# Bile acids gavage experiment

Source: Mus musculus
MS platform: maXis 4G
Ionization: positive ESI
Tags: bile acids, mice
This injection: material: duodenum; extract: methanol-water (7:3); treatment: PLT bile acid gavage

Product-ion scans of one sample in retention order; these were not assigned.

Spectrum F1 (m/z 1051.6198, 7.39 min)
strong (>30%): 341.3035 524.3692 525.3735 526.3124
medium (5-30%): 104.1127 106.0546 342.3051 421.2685 508.3016 509.3037 527.3134
weak (<5%): 184.0710 506.3633 546.3539

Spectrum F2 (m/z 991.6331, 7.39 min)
strong (>30%): 466.3284 524.3671
medium (5-30%): 104.1108 341.3082 448.3224 467.3308 468.3422 508.2987 525.3713 526.3051 546.3521
weak (<5%): 142.0313 423.2920

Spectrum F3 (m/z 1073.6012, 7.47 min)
strong (>30%): 546.3473 548.2917 549.2968
medium (5-30%): 104.1117 184.0731 341.3059 487.2778 524.3660 525.3713 547.3521 548.2443 548.3521 550.2943 550.3770 572.3627 623.3027
weak (<5%): 262.0517 526.3129 679.9193 1069.6992

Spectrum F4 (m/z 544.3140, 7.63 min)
strong (>30%): 104.1116 487.2762
medium (5-30%): 97.1063 146.9831 207.9990 341.3018 443.2507 461.2617 477.2304 488.2817 524.3672
weak (<5%): 173.0320 195.0083 363.4333 424.4809 461.1947 485.2737 496.2178

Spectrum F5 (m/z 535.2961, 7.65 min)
strong (>30%): 184.0745
medium (5-30%): 104.1083 176.9955 195.0040 341.3046
weak (<5%): 204.9763

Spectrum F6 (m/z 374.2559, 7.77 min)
strong (>30%): 149.0143 167.0250 263.2357 337.2028
medium (5-30%): 81.0760 93.0770 95.0907 107.0880 109.1062 119.0878 121.1026 123.1214 131.0012 133.1004 135.1221 147.1186 149.1333 161.1336 163.1523 175.1525 189.1661 223.0490 245.2239 264.2365 319.1944 337.2720 338.2027 355.2182

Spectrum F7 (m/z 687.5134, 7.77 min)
strong (>30%): 333.2370 377.2641
medium (5-30%): 334.2417 378.2657

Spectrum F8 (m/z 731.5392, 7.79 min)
strong (>30%): 184.0743 377.2639
medium (5-30%): 378.2709 381.2350 401.2625

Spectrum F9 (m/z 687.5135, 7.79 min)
strong (>30%): 333.2379 377.2633
medium (5-30%): 309.1297 311.1452 311.2544 334.2402 378.2708 381.2378 401.2613 425.2098
weak (<5%): 179.0640 181.0883 238.1031 307.1467 307.2140 310.1295 310.1694 402.2652 639.2755 685.3173

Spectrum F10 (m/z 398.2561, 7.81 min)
strong (>30%): 91.0570 131.0032 135.1223 145.1021 147.1216 149.0144 175.1483 185.1291 203.1792 204.1842 209.1204 287.2321 343.1936 344.1922 361.2025
medium (5-30%): 93.0754 105.0722 117.0702 119.0887 121.1056 133.1025 157.1047 159.1246 167.0252 189.1632 199.1488 269.2261 288.2380

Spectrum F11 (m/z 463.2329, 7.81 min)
strong (>30%): 343.1920
medium (5-30%): 149.1341 204.9802 344.1971 361.2032 362.2099 461.2370
weak (<5%): 109.1012 131.0070 133.0896 154.9436 184.0631 285.0041 292.3026 294.3148 345.1979 459.2128 461.2715

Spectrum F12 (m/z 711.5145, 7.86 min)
strong (>30%): 357.2383
medium (5-30%): 358.2420 377.2631
weak (<5%): 359.2471
